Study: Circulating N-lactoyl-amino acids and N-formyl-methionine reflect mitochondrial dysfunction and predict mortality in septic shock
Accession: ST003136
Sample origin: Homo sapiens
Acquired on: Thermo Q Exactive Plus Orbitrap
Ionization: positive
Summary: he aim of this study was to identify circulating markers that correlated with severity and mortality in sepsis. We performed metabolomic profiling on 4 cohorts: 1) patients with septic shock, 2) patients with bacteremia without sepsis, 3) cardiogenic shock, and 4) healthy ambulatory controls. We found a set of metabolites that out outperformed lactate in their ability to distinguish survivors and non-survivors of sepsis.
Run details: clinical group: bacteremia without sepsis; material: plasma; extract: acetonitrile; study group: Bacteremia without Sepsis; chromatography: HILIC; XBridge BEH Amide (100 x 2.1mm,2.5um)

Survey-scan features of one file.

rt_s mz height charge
255 321.112 1.0e5 -
255 103.039 1.0e5 -
255 343.093 8.6e4 -
255 73.028 7.7e4 -
255 236.021 7.2e4 -
255 344.194 5.9e4 -
255 370.207 4.8e4 -
255 191.081 4.0e4 -
257 176.029 6.4e5 -
257 273.048 5.2e5 -
257 355.207 3.7e5 -
257 428.249 3.7e5 -
257 366.187 3.5e5 -
257 181.046 1.8e5 -
257 86.092 1.5e5 -
257 103.050 9.3e4 -
257 192.039 8.5e4 -
257 224.064 8.4e4 -
257 342.212 6.7e4 -
257 243.134 5.8e4 -
258 608.245 5.3e5 -
258 499.132 4.1e5 -
258 301.118 2.6e5 -
258 494.176 2.3e5 -
258 132.066 2.1e5 -
258 477.150 1.8e5 -
258 371.032 1.5e5 -
258 90.055 1.5e5 -
258 620.400 1.1e5 -
258 97.076 6.8e4 -
258 286.114 5.8e4 -
258 442.117 5.4e4 -
258 286.061 3.7e4 -
258 370.036 3.6e4 -
259 187.058 7.9e5 -
259 283.033 6.8e5 1
259 289.041 5.1e5 1
259 535.203 4.5e5 1
259 447.212 3.9e5 1
259 245.077 2.7e5 -
259 177.069 2.2e5 -
259 384.223 2.0e5 -
259 311.181 2.0e5 -
259 235.118 1.0e5 -
259 127.051 7.3e4 -
259 576.106 7.0e4 -
259 305.014 6.8e4 -
259 640.368 6.8e4 -
259 209.056 6.4e4 -
259 391.117 6.0e4 -
259 268.056 5.3e4 -
259 203.032 5.1e4 -
259 123.084 5.0e4 -
259 126.066 4.7e4 -
259 70.065 4.3e4 -
259 71.060 3.9e4 -
259 561.072 3.6e4 -
260 263.139 5.7e5 1
260 503.114 4.9e5 1
260 160.043 3.0e5 -
260 137.069 2.6e5 -
260 480.187 2.0e5 1
260 473.064 2.0e5 -
260 298.186 1.8e5 -
260 111.117 1.2e5 -
260 291.084 1.0e5 -
260 96.081 9.9e4 -
260 396.043 7.0e4 -
260 223.108 6.1e4 -
261 344.137 9.2e5 1
261 276.181 5.5e5 1
261 337.176 3.2e5 1
261 371.075 2.5e5 -
261 349.093 2.3e5 1
261 309.100 1.9e5 -
261 244.064 1.5e5 -
261 258.074 1.3e5 -
261 327.111 1.1e5 -
261 495.045 1.1e5 -
261 168.077 9.8e4 -
261 215.064 8.0e4 -
261 618.385 7.9e4 -
261 546.254 6.4e4 -
261 551.210 4.4e4 -
261 386.124 4.1e4 -
263 231.084 7.2e5 -
263 118.123 3.6e5 -
263 226.128 3.1e5 -
263 159.113 2.8e5 -
263 413.017 2.3e5 -
263 606.348 1.2e5 -
263 434.999 9.5e4 -
263 403.320 5.3e4 -
263 202.108 4.4e4 -
264 100.076 7.0e5 -
264 268.090 5.2e5 1
264 165.014 4.1e5 -
264 159.149 3.2e5 -
264 304.161 2.7e5 -
264 340.196 1.9e5 -
264 284.064 1.6e5 -
264 637.355 1.5e5 -
264 458.205 1.2e5 -
264 632.400 9.8e4 1
264 393.056 6.5e4 -
264 615.373 6.5e4 -
264 492.958 3.3e4 -
265 221.092 1.1e6 -
265 152.071 4.4e5 -
265 243.074 4.2e5 -
265 102.055 3.2e5 -
265 160.097 3.1e5 -
265 228.994 2.5e5 -
265 321.181 1.8e5 -
265 746.468 1.4e5 1
265 659.335 9.1e4 -
265 450.259 8.6e4 -
265 279.134 8.2e4 -
265 318.090 7.2e4 -
265 274.165 7.1e4 -
265 130.069 6.1e4 -
265 175.086 5.6e4 -
265 145.076 5.5e4 -
265 312.155 5.0e4 -
265 677.338 4.7e4 -
265 322.176 4.2e4 -
266 80.049 6.8e5 1
266 199.063 5.8e5 -
266 221.045 5.8e5 -
266 88.076 5.2e5 -
266 329.142 2.4e5 -
266 341.098 2.3e5 -
266 319.116 1.6e5 -
266 319.165 1.5e5 -
266 115.075 1.5e5 -
266 82.065 1.4e5 -
266 171.113 1.4e5 -
266 237.087 1.3e5 -
266 275.124 1.1e5 -
266 107.967 1.0e5 -
266 259.069 8.8e4 -
266 408.179 8.8e4 -
266 343.093 8.4e4 -
266 382.071 8.0e4 -
266 265.056 7.8e4 -
266 154.084 7.5e4 -
266 70.073 7.4e4 -
266 321.111 7.2e4 -
266 141.066 6.9e4 -
266 158.081 6.2e4 -
266 97.065 5.8e4 -
266 440.029 5.8e4 -
266 142.123 5.3e4 -
266 266.105 4.6e4 -
266 495.236 4.2e4 -
266 163.133 3.5e4 -
267 152.068 7.3e5 -
267 170.079 7.1e5 -
267 192.061 6.9e5 1
267 174.050 3.7e5 -
267 220.108 3.5e5 1
267 656.385 2.3e5 -
267 99.055 2.0e5 -
267 234.024 1.4e5 -
267 675.324 1.1e5 1
267 74.024 1.1e5 -
267 134.118 1.0e5 -
267 168.042 1.0e5 -
267 297.106 1.0e5 -
267 98.071 9.7e4 -
267 139.988 9.4e4 -
267 237.019 9.0e4 -
267 188.128 7.9e4 -
267 156.065 7.5e4 -
267 143.082 6.1e4 -
267 673.306 5.9e4 -
267 113.071 5.8e4 -
267 206.067 5.6e4 -
267 136.062 5.2e4 -
267 162.113 4.6e4 -
267 117.102 4.5e4 -
267 117.066 4.1e4 -
267 216.058 3.8e4 -
267 290.269 3.3e4 -
268 172.097 1.1e6 1
268 186.112 3.2e5 -
268 129.102 2.9e5 -
268 182.081 2.8e5 -
268 353.192 2.4e5 -
268 164.071 1.9e5 -
268 194.079 1.6e5 -
268 149.094 1.6e5 -
268 324.080 1.4e5 -
268 198.974 1.3e5 -
268 455.286 9.1e4 -
268 346.173 8.2e4 -
268 258.069 5.4e4 -
268 351.176 4.6e4 -
268 137.071 4.2e4 -
270 206.040 3.3e5 -
